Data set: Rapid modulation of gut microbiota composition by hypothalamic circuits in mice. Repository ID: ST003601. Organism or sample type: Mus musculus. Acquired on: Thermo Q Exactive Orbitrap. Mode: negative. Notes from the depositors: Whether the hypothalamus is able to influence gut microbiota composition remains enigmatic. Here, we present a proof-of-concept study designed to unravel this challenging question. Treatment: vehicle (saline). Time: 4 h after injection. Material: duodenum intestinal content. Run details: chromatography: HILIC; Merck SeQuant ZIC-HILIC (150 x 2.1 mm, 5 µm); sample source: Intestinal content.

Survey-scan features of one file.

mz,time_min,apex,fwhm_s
399.275,7.27,7.1e5,20
178.816,7.27,5.6e5,17
258.982,7.27,5.2e5,13
834.529,7.27,4.9e5,13
223.047,7.27,4.8e5,10
260.980,7.27,4.6e5,10
220.767,7.27,4.4e5,10
254.933,7.27,4.2e5,10
176.818,7.27,3.7e5,17
252.935,7.27,3.7e5,13
172.099,7.27,3.6e5,33
73.030,7.27,3.5e5,56
130.052,7.27,3.4e5,36
90.981,7.27,2.8e5,26
144.068,7.27,2.6e5,33
325.239,7.27,2.5e5,39
430.011,7.27,2.5e5,10
281.248,7.27,2.4e5,46
177.041,7.27,2.3e5,13
165.057,7.27,1.9e5,49
401.291,7.27,1.9e5,26
418.027,7.27,1.6e5,13
184.994,7.27,1.5e5,72
255.233,7.27,1.5e5,16
375.276,7.27,1.5e5,20
116.037,7.27,1.3e5,85
90.997,7.27,1.2e5,20
159.031,7.27,1.2e5,16
218.966,7.27,1.1e5,23
222.027,7.27,9.8e4,30
183.005,7.27,9.8e4,23
401.001,7.27,7.6e4,13
423.275,7.27,7.5e4,17
327.233,7.27,7.4e4,92
82.947,7.27,7.2e4,36
94.005,7.27,6.2e4,40
194.104,7.27,5.9e4,66
311.223,7.27,5.0e4,36
215.003,7.27,4.5e4,13
194.990,7.27,4.2e4,33
106.006,7.27,4.0e4,36
134.037,7.27,3.5e4,13
189.932,7.27,3.2e4,26
244.986,7.27,3.0e4,23
199.997,7.33,8.5e5,17
288.619,7.33,8.1e5,13
279.233,7.33,6.6e5,59
810.531,7.33,5.0e5,13
158.083,7.33,2.5e5,56
178.052,7.33,2.4e5,59
328.224,7.33,2.2e5,13
91.028,7.33,2.1e5,20
187.099,7.33,1.4e5,62
142.052,7.33,1.3e5,62
287.611,7.33,1.2e5,13
241.980,7.33,1.2e5,16
313.238,7.33,1.0e5,56
300.009,7.33,9.9e4,13
138.032,7.33,8.4e4,59
144.925,7.33,6.2e4,43
84.944,7.33,6.1e4,33
191.995,7.33,5.9e4,40
190.055,7.33,5.7e4,33
176.040,7.33,5.0e4,30
160.898,7.33,4.8e4,16
106.024,7.33,4.1e4,30
91.018,7.33,4.1e4,20
183.057,7.33,3.7e4,20
135.033,7.38,4.3e5,36
152.987,7.38,2.9e5,23
178.978,7.38,1.3e5,66
333.030,7.38,1.3e5,16
305.047,7.38,1.0e5,13
171.079,7.38,6.4e4,40
163.041,7.38,5.6e4,26
144.031,7.38,4.9e4,36
194.083,7.38,3.5e4,23
167.003,7.44,5.2e5,10
427.293,7.44,2.1e5,20
182.981,7.44,1.7e5,52
758.502,7.44,9.9e4,17
159.067,7.44,9.5e4,56
327.254,7.44,9.2e4,26
73.971,7.44,5.7e4,33
136.053,7.44,5.4e4,43
158.992,7.44,4.5e4,33
164.048,7.44,4.3e4,40
151.041,7.44,3.6e4,23
197.013,7.49,5.8e5,29
266.088,7.49,4.3e5,13
283.078,7.49,3.9e5,13
91.027,7.49,2.7e5,39
256.059,7.49,2.3e5,10
83.026,7.49,2.0e5,62
155.000,7.49,1.8e5,62
166.016,7.49,6.0e4,39
145.063,7.49,4.0e4,36
150.036,7.49,3.5e4,20
311.169,7.49,3.1e4,36
674.325,7.55,7.4e5,13
71.014,7.55,4.8e5,20
225.008,7.55,3.0e5,10
146.029,7.55,2.9e5,69
328.224,7.55,2.8e5,10
160.045,7.55,2.2e5,39
207.995,7.55,2.2e5,13
338.972,7.55,1.2e5,26
137.026,7.55,1.0e5,62
131.073,7.55,1.0e5,75
162.984,7.55,9.5e4,75
118.905,7.55,9.2e4,33
139.005,7.55,9.0e4,42
103.041,7.55,8.4e4,36
72.993,7.55,8.3e4,62
163.062,7.55,7.2e4,43
124.042,7.55,6.2e4,30
125.037,7.55,6.1e4,69
156.006,7.55,5.8e4,40
69.009,7.55,5.5e4,33
227.023,7.55,5.5e4,30
289.068,7.55,4.7e4,26
128.019,7.55,4.6e4,23
125.026,7.55,4.1e4,36
143.072,7.55,3.4e4,17
189.036,7.60,6.2e5,10
147.031,7.60,3.6e5,46
169.052,7.60,2.7e5,43
66.010,7.60,2.3e5,72
314.208,7.60,1.9e5,13
145.052,7.60,1.9e5,59
138.021,7.60,1.4e5,59
241.093,7.60,1.3e5,17
79.957,7.60,1.1e5,16
155.875,7.60,1.1e5,36
133.021,7.60,8.9e4,16
113.001,7.60,8.5e4,62
133.010,7.60,7.7e4,26
137.037,7.60,7.4e4,65
90.993,7.60,7.2e4,92
140.037,7.60,6.7e4,40
88.005,7.60,6.5e4,40
142.983,7.60,6.0e4,33
114.021,7.60,5.2e4,36
96.961,7.60,4.8e4,20
141.032,7.60,3.9e4,36
85.005,7.60,3.7e4,30
595.289,7.66,6.0e5,10
318.963,7.66,5.1e5,23
498.289,7.66,3.7e5,19
103.005,7.66,2.3e5,46
182.997,7.66,2.2e5,32
130.931,7.66,1.7e5,62
126.906,7.66,8.5e4,32
124.017,7.66,8.1e4,59
116.908,7.66,7.9e4,59
173.083,7.66,7.8e4,33
168.982,7.66,6.5e4,36
150.050,7.66,4.9e4,36
281.051,7.71,6.8e5,23
86.000,7.71,6.7e5,36
87.009,7.71,6.2e5,49
136.864,7.71,4.6e5,36
192.035,7.71,3.6e5,16
244.046,7.71,1.7e5,19
205.036,7.71,1.5e5,29
202.109,7.71,1.3e5,32
84.010,7.71,9.2e4,39
138.972,7.71,6.9e4,32
174.018,7.77,7.3e5,10
690.320,7.77,5.1e5,13
208.986,7.77,3.9e5,39
254.951,7.77,2.7e5,19
276.036,7.77,2.1e5,19
160.063,7.77,1.4e5,59
325.078,7.77,1.3e5,19
127.005,7.77,8.8e4,26
175.003,7.77,8.7e4,16
237.009,7.77,6.9e4,52
723.983,7.77,6.9e4,23
91.019,7.77,6.5e4,59
295.228,7.77,6.2e4,59
130.089,7.77,6.0e4,32
137.000,7.77,5.6e4,52
302.968,7.82,6.7e5,13
599.320,7.82,6.1e5,10
321.046,7.82,4.2e5,19
304.965,7.82,3.6e5,13
184.959,7.82,3.2e5,13
273.020,7.82,2.3e5,29
338.926,7.82,2.3e5,19
245.984,7.82,2.2e5,23
279.035,7.82,2.1e5,16
336.929,7.82,1.4e5,16
167.003,7.82,1.4e5,19
496.274,7.82,1.1e5,26
133.019,7.82,1.0e5,26
91.991,7.82,1.0e5,26
283.263,7.82,8.7e4,26
467.301,7.82,8.6e4,36
153.032,7.82,6.2e4,49
118.052,7.82,6.1e4,72
571.289,7.87,8.7e5,16
204.125,7.87,6.0e5,16
266.088,7.87,5.7e5,23
227.141,7.87,5.2e5,13
121.031,7.87,1.0e5,62
134.001,7.87,1.0e5,82
138.861,7.87,7.8e4,32
172.027,7.87,6.4e4,59
109.042,7.87,6.4e4,66
82.946,7.87,5.6e4,29
112.025,7.87,4.6e4,36
150.993,7.87,4.6e4,52
204.031,7.93,7.6e5,10
68.996,7.93,6.7e5,23
190.929,7.93,3.8e5,20
399.261,7.93,1.9e5,10
226.013,7.93,1.0e5,19
90.989,7.93,4.9e4,36
195.052,7.98,7.8e5,39
149.047,7.98,6.5e5,16
281.088,7.98,4.2e5,10
113.026,7.98,4.1e5,36
131.036,7.98,3.3e5,76
269.088,7.98,2.4e5,13
293.049,7.98,2.2e5,10
443.287,7.98,1.8e5,10
146.940,7.98,1.6e5,29
193.036,7.98,1.3e5,39
187.943,7.98,1.1e5,36
159.031,7.98,1.0e5,10
261.128,7.98,9.8e4,19
232.932,7.98,9.5e4,32
183.005,7.98,8.7e4,42
285.083,7.98,7.5e4,17
160.042,7.98,7.0e4,20
189.932,7.98,5.9e4,13
114.021,7.98,5.0e4,13
176.039,7.98,4.3e4,26
190.055,7.98,4.1e4,17
126.989,8.03,7.1e5,13
220.083,8.03,2.5e5,20
90.981,8.03,2.5e5,43
326.209,8.03,2.0e5,20
317.051,8.03,1.1e5,13
154.016,8.03,4.7e4,13
156.068,8.03,3.5e4,20
82.961,8.09,2.6e5,13
411.262,8.09,7.2e4,13
91.021,8.09,5.8e4,39
431.232,8.09,4.6e4,20
400.279,8.09,4.5e4,49
327.254,8.09,4.2e4,30
301.238,8.09,3.5e4,20
289.068,8.09,3.3e4,20
141.925,8.09,2.6e4,20
382.101,8.15,8.4e5,13
348.193,8.15,8.7e4,20
118.017,8.15,2.2e4,23
143.036,8.20,5.9e5,23
256.094,8.20,4.6e5,10
261.124,8.20,3.5e5,29
385.246,8.20,2.7e5,17
429.272,8.20,1.1e5,29
78.986,8.20,4.2e4,20
471.282,8.20,3.0e4,13
215.141,8.26,7.9e5,10
524.299,8.26,1.9e5,10
189.041,8.26,5.9e4,52
114.029,8.26,3.3e4,17
496.314,8.26,3.3e4,13
397.246,8.31,8.4e5,13
344.219,8.31,2.9e5,17
358.199,8.31,1.4e5,20
372.214,8.31,1.3e5,13
89.176,8.31,9.8e4,13
213.125,8.37,3.2e5,10
293.150,8.37,1.9e5,16
332.165,8.37,1.6e5,19
441.272,8.37,1.2e5,13
676.340,8.42,7.8e5,13
248.114,8.42,4.5e5,16
144.104,8.42,3.3e5,16
334.177,8.42,2.6e5,13
571.346,8.42,9.3e4,16
429.125,8.42,8.5e4,16
68.996,8.47,4.3e5,13
135.032,8.47,2.1e5,13
135.046,8.47,2.0e5,13
180.017,8.47,1.8e5,13
455.247,8.47,1.8e5,10
186.072,8.47,1.4e5,22
184.994,8.47,1.1e5,55
140.011,8.47,9.2e4,19
209.067,8.53,5.9e5,16
184.075,8.53,5.6e5,16
137.106,8.53,4.6e5,9
238.130,8.53,4.3e5,13
269.088,8.53,4.0e5,16
220.083,8.53,3.9e5,13
188.094,8.53,3.3e5,22
211.094,8.53,2.9e5,16
255.072,8.53,2.2e5,13
592.225,8.53,1.7e5,19
313.114,8.53,1.6e5,16
268.082,8.53,1.3e5,13
168.068,8.53,9.8e4,19
183.005,8.53,6.7e4,35
134.001,8.53,6.1e4,42
109.042,8.53,6.1e4,22
430.275,8.53,3.6e4,26
140.987,8.58,7.7e5,16
415.256,8.58,7.6e5,19
173.010,8.58,7.3e5,45
101.025,8.58,6.1e5,13
318.149,8.58,5.5e5,10
235.109,8.58,5.3e5,10
71.014,8.58,5.0e5,19
285.082,8.58,4.6e5,10
237.025,8.58,4.2e5,13
155.000,8.58,4.0e5,39
112.053,8.58,3.3e5,13
99.010,8.58,3.2e5,13
298.177,8.58,3.1e5,16
90.981,8.58,3.0e5,19
427.256,8.58,2.6e5,16
276.018,8.58,2.6e5,13
358.178,8.58,2.3e5,13
454.267,8.58,1.8e5,13
133.052,8.58,1.6e5,16
567.351,8.58,1.5e5,9
111.010,8.58,1.4e5,16
383.230,8.58,1.4e5,13
486.293,8.58,1.3e5,22
120.014,8.58,1.1e5,19
172.959,8.58,1.1e5,10
405.214,8.58,1.1e5,22
500.309,8.58,9.1e4,22
456.283,8.58,9.0e4,26
441.189,8.58,7.7e4,26
113.001,8.58,7.6e4,48
91.015,8.58,7.3e4,58
138.032,8.58,6.8e4,35
330.149,8.58,6.3e4,19
137.037,8.58,6.2e4,22
461.241,8.58,6.0e4,13
128.961,8.58,5.9e4,19
403.201,8.58,5.5e4,26
150.050,8.58,5.4e4,29
324.193,8.58,5.3e4,16
293.175,8.58,5.3e4,29
92.035,8.58,4.8e4,36
124.042,8.58,3.7e4,32
158.058,8.58,3.6e4,32
128.934,8.63,8.8e5,26
254.015,8.63,6.3e5,10
135.031,8.63,4.2e5,51
322.154,8.63,4.0e5,13
132.993,8.63,3.9e5,51
358.199,8.63,3.6e5,13
190.929,8.63,3.0e5,19
152.987,8.63,2.8e5,13
191.021,8.63,2.5e5,13
442.267,8.63,1.9e5,16
233.097,8.63,1.8e5,13
197.013,8.63,1.7e5,13
135.972,8.63,1.7e5,16
512.268,8.63,1.6e5,26
66.010,8.63,1.5e5,45
130.931,8.63,1.4e5,16
443.251,8.63,1.3e5,16
230.999,8.63,1.3e5,48
293.049,8.63,1.3e5,13
362.175,8.63,1.2e5,13
232.932,8.63,1.1e5,36
144.993,8.63,1.0e5,19
124.956,8.63,7.9e4,26
82.947,8.63,7.0e4,13
168.982,8.63,7.0e4,19
90.991,8.63,6.7e4,58
139.005,8.63,6.5e4,26
142.983,8.63,6.5e4,29
415.202,8.63,6.1e4,19
193.072,8.63,5.9e4,48
165.032,8.63,5.6e4,32
100.005,8.63,5.5e4,29
327.094,8.63,4.9e4,26
161.010,8.63,4.7e4,19
114.021,8.63,4.6e4,13
116.908,8.63,4.4e4,16
150.036,8.63,2.8e4,42
145.015,8.68,5.3e5,45
296.617,8.68,5.0e5,16
237.101,8.68,3.7e5,13
82.955,8.68,2.0e5,29
182.983,8.68,1.9e5,32
413.240,8.68,1.6e5,16
447.226,8.68,1.4e5,16
502.267,8.68,1.0e5,13
73.971,8.68,5.0e4,29
